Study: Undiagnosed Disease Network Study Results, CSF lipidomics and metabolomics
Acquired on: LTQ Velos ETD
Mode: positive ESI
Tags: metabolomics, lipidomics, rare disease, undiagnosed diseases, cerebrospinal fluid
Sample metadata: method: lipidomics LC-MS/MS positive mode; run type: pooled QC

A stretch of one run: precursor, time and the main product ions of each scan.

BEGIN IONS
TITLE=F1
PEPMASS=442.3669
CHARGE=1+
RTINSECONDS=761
219.1480 35
256.8935 38
270.2871 35
306.3625 52
313.0472 999
316.3751 50
354.9138 46
357.0931 439
358.1390 115
365.3806 51
368.7342 567
369.3684 831
382.1627 419
383.1619 115
384.0952 138
385.0573 81
407.2817 44
424.2699 620
425.3401 404
426.9915 55
433.2878 50
434.3320 96
END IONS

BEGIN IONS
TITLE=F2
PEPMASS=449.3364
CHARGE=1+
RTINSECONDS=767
141.1020 312
142.1052 190
282.3331 139
290.2611 120
291.0868 242
309.2016 210
363.9581 251
364.8101 133
386.9323 110
389.0602 473
389.8865 162
391.0164 298
393.2644 175
407.0340 177
413.2140 173
414.1675 127
417.2872 184
421.7008 168
431.2630 999
432.3107 373
432.9713 289
440.3081 110
END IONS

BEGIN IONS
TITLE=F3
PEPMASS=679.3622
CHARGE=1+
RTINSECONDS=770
317.3929 31
336.3064 28
339.0828 38
536.2917 28
549.2780 72
561.3287 51
563.0568 27
573.4630 26
594.0182 131
594.8531 103
597.3282 55
603.0408 25
614.0938 37
619.0609 185
619.6967 71
621.2501 319
623.4099 49
636.9681 27
643.1541 81
661.4164 426
662.4557 999
667.3080 27
END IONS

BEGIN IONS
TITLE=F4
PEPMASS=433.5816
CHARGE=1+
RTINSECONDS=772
133.0776 999
134.0601 24
223.1190 23
289.2052 14
321.0498 12
359.2310 54
371.9595 12
374.1523 42
377.1311 38
402.1890 107
416.3177 24
END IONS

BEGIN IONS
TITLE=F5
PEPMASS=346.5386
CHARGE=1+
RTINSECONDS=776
93.0896 201
108.1239 161
120.9431 185
162.1865 320
192.1551 143
217.1924 496
218.2339 164
226.1625 245
230.0922 368
261.0656 999
264.0456 806
265.0999 116
285.8223 639
287.3240 132
288.2423 648
290.3437 539
300.2370 184
304.2054 513
310.3687 688
311.2159 269
328.2858 958
332.1714 393
END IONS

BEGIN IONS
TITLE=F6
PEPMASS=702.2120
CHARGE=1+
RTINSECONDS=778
223.0708 131
281.0962 95
297.0293 114
354.9907 199
371.0332 399
429.1041 309
445.1399 606
503.3119 310
519.0115 494
585.8422 93
617.2925 231
618.2048 73
641.9875 239
642.8638 190
644.1953 410
645.2537 153
658.6277 88
660.4987 72
666.9171 999
684.1005 461
684.9202 141
685.6226 717
END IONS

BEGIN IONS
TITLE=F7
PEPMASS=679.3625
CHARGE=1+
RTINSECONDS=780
219.1276 41
513.2119 48
558.8955 43
562.8390 57
593.2289 63
594.3452 127
595.0357 126
597.3693 60
605.0070 55
611.1771 46
618.9630 204
620.1063 70
621.1993 166
622.2679 44
623.3436 66
635.3198 55
641.4825 43
643.2954 48
647.6174 64
650.2213 59
661.3231 638
662.4222 999
END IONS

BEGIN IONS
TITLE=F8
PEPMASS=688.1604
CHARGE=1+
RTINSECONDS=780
147.0655 143
149.0447 267
207.0315 68
221.0842 133
223.0635 324
225.0429 99
266.9980 45
281.0508 375
285.0096 53
299.0617 154
326.9655 158
341.0173 167
344.9764 143
355.0695 268
359.0280 119
400.9841 999
415.0363 535
418.9947 194
460.9512 250
475.0025 205
489.0550 231
549.0213 62
END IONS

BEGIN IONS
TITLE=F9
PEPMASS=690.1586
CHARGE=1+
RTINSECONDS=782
147.0655 205
149.0445 352
223.0639 352
225.0474 123
225.0530 123
281.0511 327
282.0504 182
283.0485 173
328.9633 124
343.0157 111
355.0707 135
357.0691 127
400.9838 451
401.9855 339
402.9827 999
415.0352 247
416.0352 153
417.0341 464
420.9921 261
462.9498 238
477.0019 259
491.0547 266
END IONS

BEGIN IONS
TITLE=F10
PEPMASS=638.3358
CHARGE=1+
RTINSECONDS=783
147.0663 49
149.0443 90
157.1448 23
221.0846 43
242.0947 26
260.2917 27
281.0504 35
299.0644 23
300.9814 25
338.0277 31
356.9201 23
393.0872 103
394.0898 54
415.0362 31
460.9559 35
461.9527 115
470.1277 26
525.1789 90
526.1830 270
581.2415 135
582.2451 999
631.3527 25
END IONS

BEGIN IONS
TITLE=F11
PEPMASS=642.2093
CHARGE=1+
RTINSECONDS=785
148.8881 25
149.0453 37
221.0847 46
223.0633 153
225.0420 35
237.0791 456
247.9388 21
250.2264 23
266.9980 117
281.0510 250
285.0093 186
299.0608 112
341.0174 192
354.3556 22
355.0699 999
359.0298 97
371.1047 54
407.8091 27
429.0902 58
480.9846 26
576.8698 24
637.8917 29
END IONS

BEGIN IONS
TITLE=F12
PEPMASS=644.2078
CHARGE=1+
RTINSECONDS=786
207.0864 11
209.1157 16
223.0279 81
223.9694 32
225.0447 47
355.1152 76
356.1079 48
357.1246 135
371.0562 129
372.0669 87
373.0179 238
445.0941 47
446.0996 32
447.0755 179
559.1344 15
578.3680 21
579.1038 38
593.0883 16
595.0312 999
609.0529 154
627.6460 18
END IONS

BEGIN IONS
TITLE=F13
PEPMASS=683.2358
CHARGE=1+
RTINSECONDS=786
333.0004 39
339.7521 168
461.0856 225
461.9479 61
483.2740 61
523.1846 38
525.6705 49
533.3276 66
555.1264 59
594.8661 999
595.9818 227
598.1195 129
622.5873 75
623.3180 105
625.0249 123
625.6617 50
627.2944 193
638.7592 67
639.8936 71
647.3116 67
665.2756 205
666.4624 279
END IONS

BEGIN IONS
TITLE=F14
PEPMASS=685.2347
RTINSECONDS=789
255.1771 374
379.1509 171
384.9378 133
429.3205 172
430.2726 277
439.4222 313
464.2441 158
468.2730 150
524.1040 250
569.1157 142
591.3813 638
596.9461 682
598.0061 302
599.9951 210
600.8744 531
625.0692 208
627.3373 651
628.0433 468
629.3015 271
666.4847 323
667.4050 345
668.4961 999
END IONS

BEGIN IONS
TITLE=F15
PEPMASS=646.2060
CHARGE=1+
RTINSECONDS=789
209.1657 19
222.9953 49
224.1405 30
225.0699 46
355.0297 26
356.1273 31
357.0302 86
358.0340 87
359.1152 60
372.0715 60
373.0347 170
374.0713 106
375.0266 131
447.0606 85
448.0966 70
449.0825 140
581.1363 30
595.3161 51
597.0129 999
610.5680 26
611.2236 104
629.4952 18
END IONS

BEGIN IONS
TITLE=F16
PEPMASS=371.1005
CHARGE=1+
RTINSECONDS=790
91.0570 14
149.0447 51
223.0650 12
266.9988 842
268.9785 36
281.0509 123
285.0094 999
299.0609 53
339.0368 40
355.0698 906
END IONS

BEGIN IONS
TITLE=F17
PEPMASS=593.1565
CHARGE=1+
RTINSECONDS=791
281.0199 14
355.0198 999
371.0325 112
533.2343 11
575.3921 19
576.2576 16
577.0797 103
585.0369 17
END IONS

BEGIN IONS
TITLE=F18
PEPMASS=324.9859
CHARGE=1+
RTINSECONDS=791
114.0662 11
309.9623 6
324.9863 999
END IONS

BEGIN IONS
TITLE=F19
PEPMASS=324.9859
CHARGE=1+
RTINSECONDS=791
114.1079 390
123.0105 40
127.0778 56
149.0816 51
179.2233 73
193.1649 42
195.1349 48
213.0630 66
219.0040 65
225.2650 71
233.1999 53
239.9730 65
267.0706 67
269.0893 37
278.9935 188
280.0921 64
282.3397 393
289.2733 217
293.1827 79
307.2212 999
308.3488 285
316.2371 75
END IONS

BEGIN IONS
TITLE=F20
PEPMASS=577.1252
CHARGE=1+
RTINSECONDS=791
147.0656 260
149.0446 479
153.1662 27
163.8781 24
167.0554 29
221.0841 999
225.0419 47
239.0950 200
239.2970 30
266.9989 188
281.0509 597
285.0094 256
299.0616 267
326.9655 154
341.0176 28
344.9760 118
355.0703 710
400.9841 656
415.0368 246
418.9952 120
489.0518 37
517.3437 26
END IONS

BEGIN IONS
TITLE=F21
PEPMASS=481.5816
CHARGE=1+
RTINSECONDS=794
120.0888 46
121.0821 261
163.1258 14
181.1187 999
182.0646 32
449.5430 876
463.5594 26
END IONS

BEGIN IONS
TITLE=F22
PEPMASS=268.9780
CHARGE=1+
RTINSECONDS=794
183.2285 10
213.1635 81
251.9690 22
252.9629 19
254.9530 20
268.9795 999
END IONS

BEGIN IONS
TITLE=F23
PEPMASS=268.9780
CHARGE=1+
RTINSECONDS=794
136.9907 53
145.0103 33
149.1818 46
162.9506 35
169.9743 46
170.9118 132
185.1158 46
187.1587 48
191.1907 32
197.0995 28
199.2025 171
200.1371 47
208.2537 46
209.1241 41
213.1840 999
227.2769 138
233.0571 184
233.8839 28
250.1858 41
251.2343 567
252.3157 73
254.0927 27
END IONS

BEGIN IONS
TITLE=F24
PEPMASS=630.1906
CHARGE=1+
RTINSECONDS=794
149.0444 24
207.0324 71
223.0635 448
225.0429 113
266.9986 161
268.9773 11
281.0509 365
285.0094 188
297.0813 30
299.0609 162
341.0176 91
355.0699 999
359.0282 48
371.1016 49
429.0882 16
END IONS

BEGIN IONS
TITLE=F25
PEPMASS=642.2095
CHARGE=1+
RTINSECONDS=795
223.0638 126
237.0791 452
264.9657 51
266.9991 176
281.0508 256
285.0091 155
299.0634 105
305.1177 47
341.0179 239
355.0701 999
359.0296 80
489.9408 46
501.9414 47
507.3365 51
525.8038 44
567.7593 41
END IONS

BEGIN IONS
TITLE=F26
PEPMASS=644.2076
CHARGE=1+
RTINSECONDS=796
207.0563 25
223.0617 54
224.1300 17
225.0668 63
355.1063 96
356.1113 32
357.0042 216
371.2241 93
372.1387 95
373.0502 262
430.7430 13
445.1375 73
446.1910 71
447.2368 159
448.1296 13
577.9915 13
579.0605 34
592.6580 16
593.7292 60
595.0871 999
608.1957 16
609.2291 186
END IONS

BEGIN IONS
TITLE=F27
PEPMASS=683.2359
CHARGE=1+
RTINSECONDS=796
227.1480 219
281.0927 166
340.6756 196
461.1194 648
500.5251 208
538.1937 160
545.2050 85
565.4373 206
567.2070 323
594.9717 999
595.8954 341
598.0902 502
598.9427 344
611.6860 101
620.2274 176
623.4805 138
625.3566 159
627.3648 821
645.2042 105
647.2678 199
650.6400 121
660.8657 253
END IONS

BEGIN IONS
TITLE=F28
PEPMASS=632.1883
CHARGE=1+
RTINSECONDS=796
207.0319 77
223.0635 603
224.0646 145
225.0586 240
227.0390 62
266.9989 193
267.9994 58
268.9945 110
281.0508 327
282.0513 118
283.0483 257
285.0099 249
286.0095 99
287.0062 148
299.0594 172
300.0636 72
301.0576 133
341.0152 89
343.0119 65
355.0698 733
356.0702 470
357.0674 999
END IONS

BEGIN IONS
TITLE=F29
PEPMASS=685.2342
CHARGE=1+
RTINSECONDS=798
277.1176 258
356.1295 175
429.1582 274
439.3267 417
440.3622 268
463.0128 200
467.6616 174
545.4895 249
564.0384 330
577.4052 207
582.2912 209
586.5890 255
597.0110 497
598.0297 186
603.1497 361
614.3265 235
627.0132 999
649.4500 208
653.6511 340
666.1035 214
667.7375 843
668.5480 572
END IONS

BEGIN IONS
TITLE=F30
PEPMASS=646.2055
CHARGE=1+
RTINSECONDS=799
223.1570 67
225.1431 111
356.1221 62
357.1335 227
359.1342 98
371.2945 35
372.0538 48
373.1685 302
374.2114 80
375.1526 117
447.2001 102
448.2092 69
449.1011 173
525.7382 48
561.1305 41
581.0417 75
590.3349 59
596.4272 212
597.1558 999
611.1495 175
628.3314 146
629.4857 143
END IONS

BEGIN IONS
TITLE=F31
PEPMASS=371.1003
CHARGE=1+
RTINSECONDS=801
149.0448 69
150.0468 15
215.0033 17
251.1731 14
266.9989 858
268.2666 21
268.9783 36
281.0510 129
285.0095 999
299.0625 48
339.0405 52
348.0968 15
355.0699 932
END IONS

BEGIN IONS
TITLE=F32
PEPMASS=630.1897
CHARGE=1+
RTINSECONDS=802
100.8651 15
120.8511 13
133.0940 13
140.1312 14
149.0450 23
207.0317 86
223.0636 423
225.0428 103
266.9991 158
281.0508 352
285.0091 195
297.0799 27
299.0610 145
339.0392 21
341.0163 100
355.0697 999
359.0294 43
371.1022 50
373.8657 14
429.0833 23
451.7442 14
532.6498 16
END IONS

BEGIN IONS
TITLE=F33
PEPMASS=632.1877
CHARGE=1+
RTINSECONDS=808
223.0630 639
281.0494 794
355.0674 999
357.0682 811
371.1516 407
387.2174 459
442.1798 337
556.2219 503
612.7441 417
614.4806 441
END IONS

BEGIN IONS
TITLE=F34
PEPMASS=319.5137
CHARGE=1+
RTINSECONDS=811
133.1078 11
159.1792 12
162.1923 12
165.1911 13
191.1621 12
203.1559 19
207.2546 23
245.1711 13
258.9937 27
260.1277 37
261.1601 70
263.0237 999
264.0677 58
273.1056 26
276.8122 98
277.8475 29
283.2624 14
287.2395 24
301.2357 129
317.2307 15
END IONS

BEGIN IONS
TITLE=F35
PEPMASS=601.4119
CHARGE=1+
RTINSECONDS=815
103.9734 569
114.9289 437
124.9036 406
133.0862 649
143.8229 506
144.1381 463
286.8350 468
319.0917 702
332.8532 397
481.0598 466
489.2561 999
559.0125 478
END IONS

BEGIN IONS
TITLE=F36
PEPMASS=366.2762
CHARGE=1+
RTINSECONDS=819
89.0200 61
111.1021 13
121.0405 999
137.1061 12
209.2410 18
211.1791 282
229.1884 177
END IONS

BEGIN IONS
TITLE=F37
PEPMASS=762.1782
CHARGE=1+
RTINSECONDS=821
147.0655 273
149.0448 474
167.0553 33
207.0317 35
221.0841 338
225.0430 72
239.0952 58
266.9978 35
281.0508 113
285.0093 29
299.0615 48
326.9665 34
341.0172 51
344.9765 35
355.0700 99
359.0286 29
400.9844 253
415.0363 52
418.9963 61
460.9512 366
534.9695 999
549.0177 22
END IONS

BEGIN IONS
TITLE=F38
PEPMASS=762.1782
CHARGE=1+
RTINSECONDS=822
503.0756 14
711.0939 297
726.1675 103
727.1213 999
728.2676 11
END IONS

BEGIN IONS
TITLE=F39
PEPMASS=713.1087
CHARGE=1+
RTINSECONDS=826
147.0655 276
148.0641 43
149.0447 521
150.0436 58
151.0414 109
207.0325 53
221.0842 455
222.0855 95
223.0812 121
225.0418 58
239.0957 74
281.0507 89
282.0498 51
400.9832 142
401.9838 109
402.9812 181
420.9859 42
460.9522 140
462.9503 260
534.9656 196
535.9704 216
536.9680 999
END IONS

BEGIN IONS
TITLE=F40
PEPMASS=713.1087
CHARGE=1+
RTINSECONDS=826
221.1347 147
222.0498 33
223.0469 58
281.0913 23
355.1253 58
357.0779 40
403.0214 30
415.0536 33
416.0532 31
416.9738 68
467.4611 34
477.0280 21
489.1073 127
490.0819 85
491.0426 277
537.0273 48
549.0449 58
550.0632 77
551.0015 389
622.9962 87
624.2659 205
625.0511 999
END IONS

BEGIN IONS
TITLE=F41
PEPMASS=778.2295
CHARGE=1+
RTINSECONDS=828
281.1523 52
297.1995 33
299.1781 49
355.1806 72
356.1004 34
357.1164 62
371.0828 127
372.1530 65
373.1556 94
429.1176 53
430.1396 63
431.0619 90
445.0907 81
447.1454 86
503.0641 80
504.1388 102
505.0839 266
520.2028 32
521.1941 55
726.8630 43
741.6693 68
743.0878 999
END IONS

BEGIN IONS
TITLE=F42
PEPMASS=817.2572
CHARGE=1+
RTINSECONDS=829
265.0238 27
282.9373 999
535.4025 287
547.1834 20
557.4291 219
575.5378 53
609.3358 13
799.4585 18
END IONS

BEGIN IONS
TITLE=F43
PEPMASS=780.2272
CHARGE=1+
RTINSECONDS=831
283.0787 30
299.0874 47
357.1650 48
371.1543 44
373.1939 78
374.1496 38
375.1647 35
430.1813 36
431.0378 53
432.2582 29
433.1672 60
446.1738 33
447.1536 73
448.2448 57
449.2039 42
505.1835 113
506.1357 95
507.1553 133
521.2169 53
523.1595 58
743.1308 70
745.0276 999
END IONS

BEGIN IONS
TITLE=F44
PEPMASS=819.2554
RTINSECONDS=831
247.0693 88
265.0035 50
283.0088 999
284.0699 164
284.9247 51
301.0167 51
375.0977 125
385.1017 51
399.0158 140
504.2631 69
536.5120 131
537.6319 163
541.3555 46
557.5029 113
558.6544 552
559.6030 48
597.0590 257
609.7349 86
697.2936 76
735.9932 47
783.6282 63
801.6935 87
END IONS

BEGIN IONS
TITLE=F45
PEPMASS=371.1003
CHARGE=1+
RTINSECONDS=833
91.0576 15
149.0447 84
223.0625 12
239.8942 10
258.0340 10
266.9988 880
268.9783 46
281.0507 150
285.0095 999
299.0616 57
330.7180 10
339.0382 48
355.0699 995
END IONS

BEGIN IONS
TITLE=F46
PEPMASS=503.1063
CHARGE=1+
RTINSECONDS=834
147.0655 375
149.0446 718
167.0551 63
181.1089 11
207.0330 13
221.0840 253
239.0935 45
281.0508 999
299.0615 476
326.9656 293
341.0173 233
344.9760 248
359.0285 118
399.0022 31
415.0363 458
END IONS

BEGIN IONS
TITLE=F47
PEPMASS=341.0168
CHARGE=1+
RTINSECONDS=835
97.0654 20
111.1385 21
150.1914 18
164.0966 18
185.2106 22
199.1751 25
200.2377 22
213.1998 20
227.2526 23
228.2373 23
255.1862 25
256.2376 20
269.3311 20
270.2716 38
284.2774 26
303.2936 35
304.3108 29
305.3043 466
306.3718 37
323.3075 999
324.3407 111
325.1074 35
END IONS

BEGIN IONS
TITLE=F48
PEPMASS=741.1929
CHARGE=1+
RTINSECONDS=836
281.0018 490
299.0817 109
341.0850 36
355.0980 119
377.4063 15
415.0914 22
429.0515 419
445.1590 38
500.8480 13
503.0861 999
519.2984 40
523.7476 21
552.5291 13
555.3193 17
583.5884 20
617.6776 30
625.1700 31
657.3921 16
682.0157 13
683.2813 33
722.9260 27
724.9943 65
END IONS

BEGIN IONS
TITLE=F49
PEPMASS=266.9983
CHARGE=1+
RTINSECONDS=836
250.9675 34
266.9989 999
END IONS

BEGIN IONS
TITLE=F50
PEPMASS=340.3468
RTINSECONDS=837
97.0913 19
111.1187 21
136.0854 20
178.1875 22
185.1502 18
199.2168 31
213.2455 40
221.2549 20
227.2552 24
228.2710 21
242.2652 33
255.2753 26
256.3123 20
269.3093 28
270.2441 28
284.2788 24
303.2673 36
304.3105 152
305.3269 479
322.3014 291
323.3167 999
324.9898 28
END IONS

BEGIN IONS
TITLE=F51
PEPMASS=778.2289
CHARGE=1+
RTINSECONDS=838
223.1725 47
281.1151 113
283.0681 54
355.0551 71
356.2363 57
357.1359 96
371.0191 183
372.0969 44
373.0780 137
429.0552 103
430.0950 55
431.0729 121
445.1641 77
446.2252 71
447.0920 154
503.0355 130
504.0926 132
505.1280 285
520.2975 52
521.1846 85
742.0888 164
743.1404 999
END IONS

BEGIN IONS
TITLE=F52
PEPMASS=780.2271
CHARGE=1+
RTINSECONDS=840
297.0663 29
298.0665 39
299.0882 43
356.0489 51
357.0877 48
371.1268 69
372.1790 35
372.9778 105
374.2616 41
431.0202 100
432.1460 43
433.1125 40
446.3957 41
447.1675 62
503.1079 46
504.2072 34
505.0537 133
506.0953 61
507.0728 182
522.1136 63
743.9288 80
745.1143 999
END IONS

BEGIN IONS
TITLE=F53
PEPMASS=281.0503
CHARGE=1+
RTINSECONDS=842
105.0936 187
151.0468 48
167.1263 96
195.1902 113
196.8624 148
205.1560 220
205.8865 532
207.0482 999
221.1806 179
225.1762 101
235.1646 282
237.0190 111
245.1856 114
254.9869 40
263.3244 224
265.1188 218
267.0569 670
268.2755 36
END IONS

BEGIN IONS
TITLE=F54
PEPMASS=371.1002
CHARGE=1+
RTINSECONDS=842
149.0444 63
152.8638 16
204.2398 19
266.9989 861
268.9774 25
281.0509 129
281.2997 19
285.0095 999
299.0620 71
339.0399 35
355.0698 910
END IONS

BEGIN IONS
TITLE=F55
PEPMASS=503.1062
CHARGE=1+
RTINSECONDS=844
91.8637 25
99.9262 25
127.1450 22
147.0655 411
149.0448 797
167.0550 54
221.0842 242
239.0947 56
244.1929 26
281.0507 999
299.0615 526
326.9660 269
341.0175 281
344.9767 244
359.0271 91
415.0364 424
END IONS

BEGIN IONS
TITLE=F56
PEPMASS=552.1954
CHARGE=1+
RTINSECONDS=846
157.9184 27
207.0320 53
221.0841 142
223.0635 452
225.0439 62
266.9979 158
281.0508 350
285.0089 143
299.0616 127
299.1570 33
312.1185 26
341.0168 155
355.0698 999
359.0274 64
371.1019 69
454.4129 24
511.7391 30
END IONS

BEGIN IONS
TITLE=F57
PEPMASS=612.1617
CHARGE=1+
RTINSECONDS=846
147.0656 507
149.0447 999
167.0552 78
182.2323 13
207.0315 27
221.0840 141
223.0635 166
225.0422 52
239.0948 28
267.0004 24
281.0510 343
285.0124 21
297.0831 18
299.0616 160
341.0172 160
355.0702 308
359.0283 80
400.9843 483
418.9955 86
458.9708 100
475.0026 317
519.7352 15
END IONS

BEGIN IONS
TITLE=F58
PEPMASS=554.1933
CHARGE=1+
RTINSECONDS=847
221.0656 50
223.1067 27
239.1426 11
355.0902 17
357.0641 22
371.0969 324
372.1010 248
373.0846 999
374.1684 11
445.0513 65
446.2104 82
447.1007 545
447.7843 21
536.1791 30
537.3041 29
END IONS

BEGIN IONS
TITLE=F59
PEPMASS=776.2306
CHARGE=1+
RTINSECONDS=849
184.1298 18
207.1084 19
223.0676 41
266.9850 27
281.0697 126
297.1013 128
299.0109 33
341.0823 19
355.1118 138
371.0991 212
389.0708 63
429.0839 225
445.0588 211
503.0814 449
519.1896 152
691.1970 27
716.3627 20
725.2200 31
739.5047 76
741.0684 999
758.6682 59
759.5978 21
END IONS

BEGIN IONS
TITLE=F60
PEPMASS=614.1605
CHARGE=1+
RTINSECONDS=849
147.0655 533
148.0653 85
149.0446 999
150.0433 155
151.0414 298
167.0547 69
221.0852 131
226.9199 55
250.9563 56
281.0494 146
282.0481 71
299.0644 107
301.0587 75
341.0155 81
343.0134 176
400.9838 123
401.9875 134
402.9813 453
420.9904 102
459.7065 63
460.9717 94
477.0024 434
END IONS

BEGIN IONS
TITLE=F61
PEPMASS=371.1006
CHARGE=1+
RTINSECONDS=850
149.0448 69
223.0603 14
266.9986 764
268.9779 51
281.0510 126
285.0094 999
299.0618 51
339.0391 39
355.0698 925
END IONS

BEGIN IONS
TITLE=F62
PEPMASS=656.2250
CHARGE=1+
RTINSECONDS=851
147.0658 38
149.0446 64
207.0326 33
221.0840 93
223.0636 146
225.0417 39
239.0936 15
251.0948 52
266.9993 139
268.9752 14
281.0511 283
285.0094 179
297.0810 22
299.0612 127
341.0173 176
355.0699 999
359.0284 82
371.1030 42
400.9835 40
415.0334 24
429.0913 46
474.9792 13
END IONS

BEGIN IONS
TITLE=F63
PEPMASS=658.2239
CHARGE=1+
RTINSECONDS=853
223.0859 22
225.0299 14
296.9059 11
355.0912 112
356.1030 43
357.0768 152
371.1786 93
372.0977 47
373.0709 96
445.2442 20
446.1299 27
447.1645 96
579.1756 36
592.9767 19
594.1783 136
595.1594 999
623.3295 34
641.6172 17
END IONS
